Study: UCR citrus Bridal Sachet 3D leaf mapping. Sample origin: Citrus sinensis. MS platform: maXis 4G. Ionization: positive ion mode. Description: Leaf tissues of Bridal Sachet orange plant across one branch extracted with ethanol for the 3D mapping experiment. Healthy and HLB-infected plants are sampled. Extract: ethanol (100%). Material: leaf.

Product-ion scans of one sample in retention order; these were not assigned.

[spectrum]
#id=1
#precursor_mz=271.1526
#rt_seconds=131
# M/Z|Rel. Int.
92.0540|4
152.0523|3
220.1044|3
229.0765|10
230.0458|3
238.0479|3
247.0848|24
252.0958|4
261.0569|4
271.1522|100

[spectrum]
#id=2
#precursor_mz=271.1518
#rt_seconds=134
# M/Z|Rel. Int.
93.0672|4
97.0245|4
98.9734|3
151.0419|3
179.0958|6
220.9976|5
233.0486|4
237.0288|3
247.0846|19
271.1514|100

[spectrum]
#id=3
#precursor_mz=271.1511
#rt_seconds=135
# M/Z|Rel. Int.
97.0642|2
106.0476|2
123.0397|3
176.0602|3
218.0377|2
235.1741|2
243.0579|2
247.0881|3
259.1837|3
271.1528|100

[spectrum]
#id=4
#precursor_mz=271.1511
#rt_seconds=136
# M/Z|Rel. Int.
93.0705|2
149.0950|2
174.0557|2
175.1118|2
229.0717|3
247.0858|3
249.1158|2
263.1290|2
269.1436|2
271.1495|100

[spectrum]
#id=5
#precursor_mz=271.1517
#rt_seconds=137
# M/Z|Rel. Int.
79.0493|1
142.0083|1
162.0184|1
171.0155|1
175.0336|1
181.0551|1
229.0770|1
232.9951|1
263.0635|1
271.1526|100

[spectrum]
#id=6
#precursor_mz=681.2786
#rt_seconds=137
# M/Z|Rel. Int.
204.0649|12
259.1099|28
301.1209|63
319.1268|49
320.1342|28
337.1432|100
345.1483|18
361.0883|41
362.0905|23
679.2717|14

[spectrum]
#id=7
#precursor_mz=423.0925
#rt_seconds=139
# M/Z|Rel. Int.
127.1096|5
157.1049|5
161.1302|5
173.0817|6
176.0632|5
227.2003|6
231.0351|9
380.0947|6
404.0915|5
423.0937|100

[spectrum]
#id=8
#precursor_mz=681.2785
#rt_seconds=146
# M/Z|Rel. Int.
204.0647|18
259.1108|23
301.1175|41
302.1205|28
319.1317|49
320.1327|14
337.1416|100
337.2358|15
338.1404|13
413.1367|12

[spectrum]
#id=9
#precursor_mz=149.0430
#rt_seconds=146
# M/Z|Rel. Int.
131.0446|40
131.1039|35
133.0752|82
149.0411|100

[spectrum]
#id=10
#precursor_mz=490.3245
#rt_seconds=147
# M/Z|Rel. Int.
133.0876|29
147.1001|30
177.0501|24
207.0652|28
373.0946|21
405.1050|19
473.2941|100
487.2270|48
488.2111|23
490.3286|57

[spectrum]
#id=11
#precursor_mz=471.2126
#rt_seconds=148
# M/Z|Rel. Int.
85.0246|12
127.0343|9
147.0974|6
160.0731|24
223.1330|10
249.0580|7
315.1244|7
377.0496|6
469.2293|8
471.2153|100

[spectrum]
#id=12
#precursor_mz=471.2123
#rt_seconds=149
# M/Z|Rel. Int.
103.0710|23
105.0087|16
160.0741|25
202.1669|18
204.1030|20
207.1373|19
225.1476|21
353.1069|21
469.1864|24
471.2172|100

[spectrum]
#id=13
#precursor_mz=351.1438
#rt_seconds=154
# M/Z|Rel. Int.
81.0273|17
89.0558|16
93.0265|11
126.9985|22
127.0312|21
247.1305|95
274.0617|14
328.1067|12
334.0943|14
351.1451|100

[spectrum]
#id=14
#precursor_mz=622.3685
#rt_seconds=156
# M/Z|Rel. Int.
103.0341|8
127.0350|9
133.0851|7
302.0459|8
317.0665|100
318.0657|17
479.1085|6
605.3607|10
619.2930|10
622.3666|21

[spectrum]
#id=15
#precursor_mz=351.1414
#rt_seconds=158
# M/Z|Rel. Int.
126.9943|20
145.0392|8
190.0490|8
247.1303|67
248.1341|21
265.1458|33
271.0625|19
301.1354|10
341.0721|18
351.1410|100

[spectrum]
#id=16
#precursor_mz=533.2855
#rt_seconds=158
# M/Z|Rel. Int.
147.1006|6
160.0739|6
201.0496|3
205.1351|3
303.0818|2
385.1212|4
517.3203|8
518.3196|3
531.2313|3
533.2866|100

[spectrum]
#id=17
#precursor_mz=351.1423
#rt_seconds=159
# M/Z|Rel. Int.
127.0003|40
154.0821|13
171.1262|16
185.0142|13
247.1319|100
248.1304|16
265.1414|26
316.9982|14
341.0708|17
351.1408|94

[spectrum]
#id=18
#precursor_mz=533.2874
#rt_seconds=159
# M/Z|Rel. Int.
103.0712|17
146.0589|5
153.0129|5
160.0742|7
177.1133|5
202.0869|6
207.0633|7
303.2362|5
517.3207|19
533.2878|100

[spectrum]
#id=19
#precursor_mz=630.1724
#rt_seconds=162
# M/Z|Rel. Int.
129.0527|14
153.0169|23
177.0533|12
303.0868|100
304.0940|11
449.1456|18
465.1461|24
476.1163|15
627.3528|20
630.1692|11

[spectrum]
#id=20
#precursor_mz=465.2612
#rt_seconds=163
# M/Z|Rel. Int.
135.1202|4
153.0225|7
160.0747|11
177.0540|8
283.1606|4
301.0712|10
303.0862|29
304.0857|8
420.1967|7
465.2604|100

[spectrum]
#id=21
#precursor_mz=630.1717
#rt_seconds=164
# M/Z|Rel. Int.
153.0146|11
177.0529|16
303.0863|100
304.0916|16
377.0580|10
449.1417|12
465.1394|19
476.1170|16
627.3552|25
630.1718|12

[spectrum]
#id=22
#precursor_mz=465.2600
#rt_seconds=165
# M/Z|Rel. Int.
149.0939|9
153.0151|13
160.0752|8
167.1037|10
177.0549|11
179.1197|8
302.0796|8
303.0846|100
304.0897|15
465.2607|70

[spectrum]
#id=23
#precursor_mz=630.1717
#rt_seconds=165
# M/Z|Rel. Int.
85.0235|12
177.0542|14
303.0874|100
304.0895|21
431.1348|14
449.1494|15
465.1393|23
476.1177|18
627.3551|14
630.1746|23

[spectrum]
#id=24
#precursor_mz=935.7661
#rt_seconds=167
# M/Z|Rel. Int.
153.0161|30
301.0717|26
303.0869|100
304.0871|38
377.0557|31
395.0691|24
630.1734|55
630.6820|24
667.1538|40
685.1675|21

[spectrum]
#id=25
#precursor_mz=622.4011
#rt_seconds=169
# M/Z|Rel. Int.
93.0673|17
131.0430|18
133.0822|16
177.1110|19
317.0636|33
321.2469|16
323.2625|18
359.2815|18
605.3732|29
622.4062|100

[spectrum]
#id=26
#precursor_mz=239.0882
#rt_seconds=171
# M/Z|Rel. Int.
117.0833|5
177.1261|4
178.1189|5
188.0967|4
192.0043|4
207.0480|5
237.1453|4
239.0899|100

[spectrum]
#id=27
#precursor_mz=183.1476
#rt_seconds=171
# M/Z|Rel. Int.
80.0494|11
114.9572|12
133.0563|7
136.9552|14
141.9546|32
156.1103|16
156.1382|100
160.0499|16
168.0961|6
183.1461|75

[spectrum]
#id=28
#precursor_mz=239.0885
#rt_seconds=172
# M/Z|Rel. Int.
115.0489|7
137.0987|7
159.1102|4
163.0784|5
176.1378|5
187.0768|5
191.0201|4
204.8952|3
228.1169|11
239.0887|100

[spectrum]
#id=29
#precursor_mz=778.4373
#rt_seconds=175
# M/Z|Rel. Int.
163.0742|8
191.1091|8
205.1292|7
207.0633|18
237.1338|8
334.1905|12
492.3462|6
662.3965|6
761.4028|13
778.4396|100

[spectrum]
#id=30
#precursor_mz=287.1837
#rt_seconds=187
# M/Z|Rel. Int.
109.0246|13
163.0549|13
165.0449|11
204.0588|17
233.1283|12
241.1121|12
265.1039|12
266.0894|12
268.1682|15
287.1831|100

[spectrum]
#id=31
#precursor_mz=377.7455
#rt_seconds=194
# M/Z|Rel. Int.
89.0547|98
103.0729|100
133.0807|39
147.1008|31
162.1006|29
177.1099|41
221.1358|48
243.1474|27
343.1183|29
375.2358|56

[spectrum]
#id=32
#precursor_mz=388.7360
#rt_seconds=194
# M/Z|Rel. Int.
89.0561|100
103.0738|44
133.0823|55
147.0990|43
151.0840|85
173.0986|31
177.1140|51
184.1234|33
217.1216|31
380.2208|48

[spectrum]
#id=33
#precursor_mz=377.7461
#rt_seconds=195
# M/Z|Rel. Int.
89.0555|100
103.0706|70
104.0766|23
117.0850|20
133.0833|51
155.0986|22
177.1116|92
221.1406|30
375.2397|70
376.2448|40

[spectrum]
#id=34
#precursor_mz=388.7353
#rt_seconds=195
# M/Z|Rel. Int.
89.0569|48
133.0858|76
174.0726|45
177.1155|90
208.1298|46
232.1298|100
243.1190|40
273.1444|48
303.0882|40
380.2328|47

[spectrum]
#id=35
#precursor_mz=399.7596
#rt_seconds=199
# M/Z|Rel. Int.
89.0565|74
103.0710|92
124.0779|40
133.0831|85
147.0999|20
155.0975|33
177.1113|100
199.1250|22
221.1276|21
354.0886|25

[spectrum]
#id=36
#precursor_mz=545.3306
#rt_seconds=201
# M/Z|Rel. Int.
127.0387|10
132.0944|8
328.1879|8
363.2557|18
365.2715|14
461.1290|8
526.5197|8
543.2401|17
543.3212|42
545.3320|100

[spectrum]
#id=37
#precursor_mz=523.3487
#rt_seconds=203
# M/Z|Rel. Int.
121.1002|39
135.1129|27
181.1237|35
219.1764|24
289.2536|100
291.2608|24
307.2620|47
308.2673|29
309.2714|26
327.2906|45

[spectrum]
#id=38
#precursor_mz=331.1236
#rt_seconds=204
# M/Z|Rel. Int.
89.0550|7
107.0868|6
150.0596|6
156.0331|8
207.0674|7
250.0932|63
281.1067|7
299.1201|25
302.1514|8
331.1241|100

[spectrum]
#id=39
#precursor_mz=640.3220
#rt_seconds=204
# M/Z|Rel. Int.
207.0628|12
207.1403|9
250.0956|14
281.1751|100
282.1758|12
299.1839|10
316.0565|11
331.0807|17
332.0833|9
483.2216|9

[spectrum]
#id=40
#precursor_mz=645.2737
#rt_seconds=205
# M/Z|Rel. Int.
85.0248|3
146.1085|2
192.1056|3
219.0508|2
282.1868|5
283.1602|3
483.2212|11
642.2673|4
643.2908|4
645.2726|100

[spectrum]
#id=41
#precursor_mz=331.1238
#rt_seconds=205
# M/Z|Rel. Int.
98.9696|13
109.0960|8
135.1166|8
149.0577|10
159.0050|8
250.0836|9
250.1065|19
299.1136|14
329.1967|8
331.1265|100

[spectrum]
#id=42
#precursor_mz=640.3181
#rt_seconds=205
# M/Z|Rel. Int.
207.0451|15
207.0700|13
207.1389|13
273.0298|8
281.1778|100
282.1798|25
299.1765|13
331.0835|47
332.0923|9
483.2257|12

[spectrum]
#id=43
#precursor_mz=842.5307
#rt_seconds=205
# M/Z|Rel. Int.
133.0829|33
147.0954|20
160.0772|13
199.0364|14
206.0823|15
267.1556|26
311.1488|20
395.1708|17
803.3858|16
842.5252|100

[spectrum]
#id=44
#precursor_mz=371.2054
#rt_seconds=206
# M/Z|Rel. Int.
125.0552|5
153.0580|5
153.0812|7
180.0659|6
207.0642|26
236.0290|5
240.0329|5
275.2344|7
369.2727|6
371.2076|100

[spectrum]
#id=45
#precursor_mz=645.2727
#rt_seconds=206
# M/Z|Rel. Int.
89.0560|25
207.0640|23
209.0680|21
282.1780|20
301.1123|20
309.1104|20
395.1344|22
559.3209|20
643.2678|28
645.2793|100

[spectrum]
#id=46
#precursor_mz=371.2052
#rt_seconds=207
# M/Z|Rel. Int.
150.1348|12
187.0144|14
187.1025|12
207.0710|19
236.0877|11
280.0237|14
293.2503|13
326.6684|15
344.1472|11
371.2062|100

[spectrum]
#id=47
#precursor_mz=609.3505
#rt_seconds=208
# M/Z|Rel. Int.
81.0647|18
131.0863|14
153.1258|20
289.2504|40
307.2643|100
308.2709|14
325.2736|26
327.2945|15
537.3137|14
607.2684|31

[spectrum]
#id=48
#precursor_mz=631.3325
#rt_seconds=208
# M/Z|Rel. Int.
93.0639|15
207.0747|17
209.0774|13
249.1459|12
289.0542|14
365.2773|20
455.6927|13
587.3421|33
629.3150|13
631.3337|100

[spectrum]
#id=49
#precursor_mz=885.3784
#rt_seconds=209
# M/Z|Rel. Int.
89.0564|15
146.0562|14
147.1036|12
177.0499|16
207.0620|23
235.1003|12
312.1344|13
330.1453|15
385.1762|13
885.3740|100

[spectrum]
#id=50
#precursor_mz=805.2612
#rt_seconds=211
# M/Z|Rel. Int.
127.0331|15
149.0633|23
153.0154|41
153.0738|18
179.0334|27
195.0330|14
195.0662|35
495.1331|16
497.1462|100
498.1511|30

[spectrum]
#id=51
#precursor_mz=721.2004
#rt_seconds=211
# M/Z|Rel. Int.
117.0727|8
119.0417|8
175.0359|21
176.0413|8
207.0668|100
208.0690|24
215.1137|9
287.0527|10
315.0531|11
381.2374|9

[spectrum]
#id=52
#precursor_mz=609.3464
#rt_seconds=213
# M/Z|Rel. Int.
95.0834|15
137.1339|18
147.1198|25
177.0508|22
271.2387|17
289.2503|58
307.2638|100
308.2646|26
343.2837|32
555.3225|17

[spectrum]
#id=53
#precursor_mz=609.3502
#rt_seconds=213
# M/Z|Rel. Int.
95.0818|16
121.0985|21
287.2431|17
289.2532|61
305.2502|18
307.2655|100
308.2665|31
323.2590|24
325.2738|24
343.2886|19

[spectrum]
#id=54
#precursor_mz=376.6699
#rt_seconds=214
# M/Z|Rel. Int.
107.0405|9
246.0966|9
291.1211|9
294.1297|8
339.6581|9
354.6567|41
355.1628|15
363.0860|10
367.6686|9
376.6702|100

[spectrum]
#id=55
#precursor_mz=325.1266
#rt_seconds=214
# M/Z|Rel. Int.
91.0355|5
93.0676|6
207.0749|7
241.0774|5
293.1480|8
298.1452|5
300.1434|15
306.1399|14
315.1435|12
325.1306|100

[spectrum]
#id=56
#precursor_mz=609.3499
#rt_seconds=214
# M/Z|Rel. Int.
121.0940|15
123.1128|18
149.1313|21
151.1100|17
289.2543|99
305.2478|36
307.2650|100
308.2628|19
323.2545|45
325.2765|38

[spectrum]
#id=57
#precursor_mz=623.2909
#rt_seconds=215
# M/Z|Rel. Int.
147.1159|13
207.1363|12
281.1758|100
282.1795|19
289.2510|7
299.1830|30
300.1842|10
305.2459|10
307.2667|7
323.2558|10

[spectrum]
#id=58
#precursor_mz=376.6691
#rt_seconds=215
# M/Z|Rel. Int.
214.1012|6
220.1129|6
296.1423|6
326.1429|6
340.6614|10
345.6633|7
354.6554|50
355.1572|22
362.6724|8
376.6699|100

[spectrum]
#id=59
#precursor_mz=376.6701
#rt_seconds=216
# M/Z|Rel. Int.
191.0296|4
250.0955|4
250.1173|4
301.1246|3
331.1203|3
340.6568|6
354.6569|32
355.1530|12
367.6623|8
376.6707|100

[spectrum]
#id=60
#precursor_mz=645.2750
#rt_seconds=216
# M/Z|Rel. Int.
105.0329|14
149.1370|15
215.1074|16
252.1247|14
285.1281|18
303.1388|21
325.1334|17
457.2283|14
601.2854|17
645.2731|100

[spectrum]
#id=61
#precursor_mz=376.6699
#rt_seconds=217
# M/Z|Rel. Int.
176.9992|3
210.1027|3
240.1241|2
340.6547|3
341.1602|3
353.6784|3
354.6555|21
355.1526|5
355.6677|2
376.6694|100

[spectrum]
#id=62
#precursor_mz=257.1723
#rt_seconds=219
# M/Z|Rel. Int.
105.0279|8
114.0954|9
116.9786|3
165.9944|6
189.0322|5
211.0296|8
217.0275|7
254.1822|5
257.1691|100

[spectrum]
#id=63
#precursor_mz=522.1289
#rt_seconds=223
# M/Z|Rel. Int.
81.0660|11
93.0695|5
255.0458|6
274.0720|100
275.0736|21
407.2592|7
468.2567|9
506.1680|6
520.2785|7
522.1265|71

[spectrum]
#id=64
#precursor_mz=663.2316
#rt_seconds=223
# M/Z|Rel. Int.
93.0644|15
121.0993|37
122.1008|7
133.0837|7
149.0945|100
150.0967|14
217.0439|10
311.1499|10
353.0875|17
361.0923|9

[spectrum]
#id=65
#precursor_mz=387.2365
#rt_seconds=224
# M/Z|Rel. Int.
178.0604|1
193.1180|1
269.1340|1
322.0886|1
350.2693|1
357.1492|1
368.0815|1
369.1490|1
385.2129|1
387.2361|100

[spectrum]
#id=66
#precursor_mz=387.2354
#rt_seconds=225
# M/Z|Rel. Int.
117.0899|1
133.0983|1
225.1533|1
269.1298|1
282.1571|2
365.0354|1
367.1483|1
368.0779|1
385.2211|1
387.2351|100

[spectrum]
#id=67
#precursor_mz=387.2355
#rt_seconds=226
# M/Z|Rel. Int.
79.0451|2
197.0988|2
222.0264|2
251.0857|3
257.0836|3
368.2849|3
376.1174|2
377.1061|3
385.1990|4
387.2355|100

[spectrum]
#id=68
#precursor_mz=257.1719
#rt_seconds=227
# M/Z|Rel. Int.
121.0630|11
136.9497|7
158.9922|6
164.9840|5
171.1203|9
217.0039|5
239.1900|5
257.1706|100

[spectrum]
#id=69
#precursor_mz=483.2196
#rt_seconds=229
# M/Z|Rel. Int.
177.1043|13
203.1861|20
208.0914|10
230.1128|11
237.1528|12
277.0014|11
291.1068|11
307.0757|10
323.1322|10
483.2236|100

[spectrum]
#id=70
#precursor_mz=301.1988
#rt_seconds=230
# M/Z|Rel. Int.
160.0832|5
175.0623|4
181.0886|4
227.1760|7
247.1114|9
255.0146|7
257.0916|11
261.1500|5
287.1125|5
301.1996|100

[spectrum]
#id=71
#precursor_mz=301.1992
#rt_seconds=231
# M/Z|Rel. Int.
197.0926|8
205.1915|8
225.1868|8
230.0818|8
233.2030|10
255.1279|13
282.0833|11
283.1686|8
288.8521|14
301.1998|100

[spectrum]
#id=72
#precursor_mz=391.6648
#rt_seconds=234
# M/Z|Rel. Int.
210.0730|9
235.9937|8
257.1111|12
337.0707|9
339.1479|11
351.1040|8
360.6514|15
382.6590|10
389.2195|14
391.6626|100

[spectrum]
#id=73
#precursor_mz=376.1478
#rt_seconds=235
# M/Z|Rel. Int.
122.0585|3
130.0625|21
170.0578|5
243.1045|3
247.0927|3
285.2631|3
291.0955|4
360.6836|3
362.1502|4
376.1525|100

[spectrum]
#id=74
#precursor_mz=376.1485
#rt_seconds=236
# M/Z|Rel. Int.
130.0596|21
140.0018|5
160.0839|5
170.0597|5
192.0811|5
261.1088|6
312.1195|9
325.1304|6
374.1601|5
376.1487|100

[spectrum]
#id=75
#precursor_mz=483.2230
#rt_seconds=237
# M/Z|Rel. Int.
81.0662|6
147.1119|6
209.1359|6
282.1815|6
297.0803|6
300.0569|5
399.1374|4
460.6960|4
481.2634|5
483.2204|100

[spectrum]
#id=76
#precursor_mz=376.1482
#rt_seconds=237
# M/Z|Rel. Int.
130.0621|6
205.1503|3
259.0974|3
292.1209|3
331.0782|4
339.1310|5
356.2439|4
369.1529|4
374.2215|3
376.1485|100

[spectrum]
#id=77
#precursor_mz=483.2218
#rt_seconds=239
# M/Z|Rel. Int.
81.0370|13
147.1124|19
217.1567|14
221.1176|11
267.1779|11
269.1305|10
329.1192|10
372.1818|13
376.1451|11
483.2277|100

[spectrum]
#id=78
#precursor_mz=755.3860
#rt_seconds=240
# M/Z|Rel. Int.
165.0889|100
269.1739|19
345.0649|25
346.0658|59
347.0784|22
376.6642|18
444.1382|31
489.3059|19
490.3277|34
507.3368|24

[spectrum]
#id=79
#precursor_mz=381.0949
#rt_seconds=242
# M/Z|Rel. Int.
89.0548|6
162.9720|7
221.1160|8
233.0850|6
237.0288|4
313.1531|5
338.1406|5
351.0443|5
366.0562|11
381.0988|100

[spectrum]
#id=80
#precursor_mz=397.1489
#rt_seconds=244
# M/Z|Rel. Int.
164.1032|17
185.0463|18
234.1031|15
293.0313|18
301.8638|14
305.1398|18
325.1289|22
369.1446|17
387.1716|17
397.1476|100

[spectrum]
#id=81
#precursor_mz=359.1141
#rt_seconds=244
# M/Z|Rel. Int.
143.0919|6
226.0635|5
271.1152|5
298.0853|13
301.0799|6
326.0802|13
343.0826|14
344.0915|25
357.0046|5
359.1152|100

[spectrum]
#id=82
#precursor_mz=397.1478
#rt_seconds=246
# M/Z|Rel. Int.
81.0659|11
173.1302|10
199.0246|10
237.0428|10
239.0735|12
242.9951|9
264.1654|9
325.1242|13
355.0708|11
397.1463|100

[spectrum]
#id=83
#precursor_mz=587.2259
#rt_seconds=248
# M/Z|Rel. Int.
117.0700|28
157.1020|16
159.1160|100
160.1200|17
177.1235|50
178.1300|17
339.1685|18
371.1417|17
389.1660|43
407.1678|21

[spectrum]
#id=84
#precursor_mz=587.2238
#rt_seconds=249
# M/Z|Rel. Int.
159.1166|100
160.1161|14
169.0984|16
177.1257|65
267.1365|28
305.1404|15
371.1436|38
389.1577|18
390.1574|14
585.2925|13

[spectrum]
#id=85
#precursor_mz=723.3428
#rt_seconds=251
# M/Z|Rel. Int.
137.0939|10
138.0603|10
204.8561|10
243.1335|11
259.0365|12
364.2247|9
381.2286|100
382.2268|39
544.2920|11
546.8493|10

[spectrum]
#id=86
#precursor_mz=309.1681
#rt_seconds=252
# M/Z|Rel. Int.
98.0547|7
125.0946|9
184.9736|7
197.0198|11
209.1218|8
245.1666|7
250.1584|8
283.1220|9
293.2269|7
309.1679|100

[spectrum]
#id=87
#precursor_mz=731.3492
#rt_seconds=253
# M/Z|Rel. Int.
149.0968|3
198.1426|3
269.1782|5
350.2394|3
421.1328|4
569.2902|14
606.0250|4
728.3418|5
729.3348|4
731.3436|100

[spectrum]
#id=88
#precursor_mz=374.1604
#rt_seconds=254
# M/Z|Rel. Int.
167.0277|16
211.0619|20
239.1377|13
287.0783|13
311.0698|13
318.1144|29
325.1247|100
333.1185|52
365.1581|17
374.1602|83

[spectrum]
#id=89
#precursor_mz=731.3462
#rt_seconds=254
# M/Z|Rel. Int.
207.0656|9
229.1424|4
325.1211|5
457.1900|4
460.2630|4
569.2910|8
727.3495|4
728.4277|4
728.9009|4
731.3465|100

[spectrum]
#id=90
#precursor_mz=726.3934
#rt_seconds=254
# M/Z|Rel. Int.
149.1337|14
195.1369|17
245.1341|13
255.1603|20
269.1754|100
277.2177|11
349.2340|28
367.2531|21
569.2978|21
723.2692|12

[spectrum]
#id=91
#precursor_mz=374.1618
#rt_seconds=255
# M/Z|Rel. Int.
89.0535|15
130.9990|17
150.0304|21
156.0316|15
211.0142|18
211.0599|100
293.1364|21
305.1085|21
325.1193|54
365.1571|53

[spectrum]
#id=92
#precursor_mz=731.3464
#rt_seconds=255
# M/Z|Rel. Int.
119.0810|6
121.1034|12
149.0943|7
207.0654|13
221.0877|14
321.0244|6
462.1029|6
570.2879|9
729.3425|7
731.3420|100

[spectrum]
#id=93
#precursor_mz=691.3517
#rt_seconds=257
# M/Z|Rel. Int.
127.0304|9
149.1279|14
269.1747|100
270.1777|35
273.1466|7
349.2343|15
367.2502|8
414.2233|12
511.2845|11
673.3423|10

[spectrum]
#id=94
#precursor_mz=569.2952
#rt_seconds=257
# M/Z|Rel. Int.
129.0919|15
217.1941|11
224.0531|12
332.1740|11
335.0439|11
449.1051|12
482.6791|11
488.1332|14
567.2833|17
569.2926|100

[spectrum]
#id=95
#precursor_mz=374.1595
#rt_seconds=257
# M/Z|Rel. Int.
228.0546|15
237.0918|38
244.0986|34
252.0880|28
285.1059|12
293.0581|17
293.1350|36
325.1223|100
333.1185|46
374.1613|58

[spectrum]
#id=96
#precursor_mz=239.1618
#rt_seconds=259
# M/Z|Rel. Int.
79.0530|7
115.0354|7
174.0879|16
177.1492|7
213.0934|6
239.1641|100

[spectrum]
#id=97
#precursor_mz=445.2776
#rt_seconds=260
# M/Z|Rel. Int.
103.0760|3
175.1292|6
176.1388|3
269.1305|3
341.1556|3
373.2041|3
374.1894|3
416.7177|3
425.3188|3
445.2798|100

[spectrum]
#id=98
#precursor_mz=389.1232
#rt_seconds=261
# M/Z|Rel. Int.
144.0527|7
166.0697|6
239.1571|7
251.0520|7
277.0688|7
288.0610|10
332.0850|7
341.0695|7
359.0893|17
389.1264|100

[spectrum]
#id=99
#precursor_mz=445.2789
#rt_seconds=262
# M/Z|Rel. Int.
175.1155|1
260.0593|1
302.1674|1
310.2089|1
346.0786|1
426.3202|2
429.1199|1
443.2630|2
443.3066|1
445.2789|100

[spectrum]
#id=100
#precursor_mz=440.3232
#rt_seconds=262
# M/Z|Rel. Int.
115.0725|46
117.0867|50
173.1189|17
174.1205|20
175.1342|76
233.1726|52
423.2865|26
425.3077|18
438.2003|29
440.3294|100
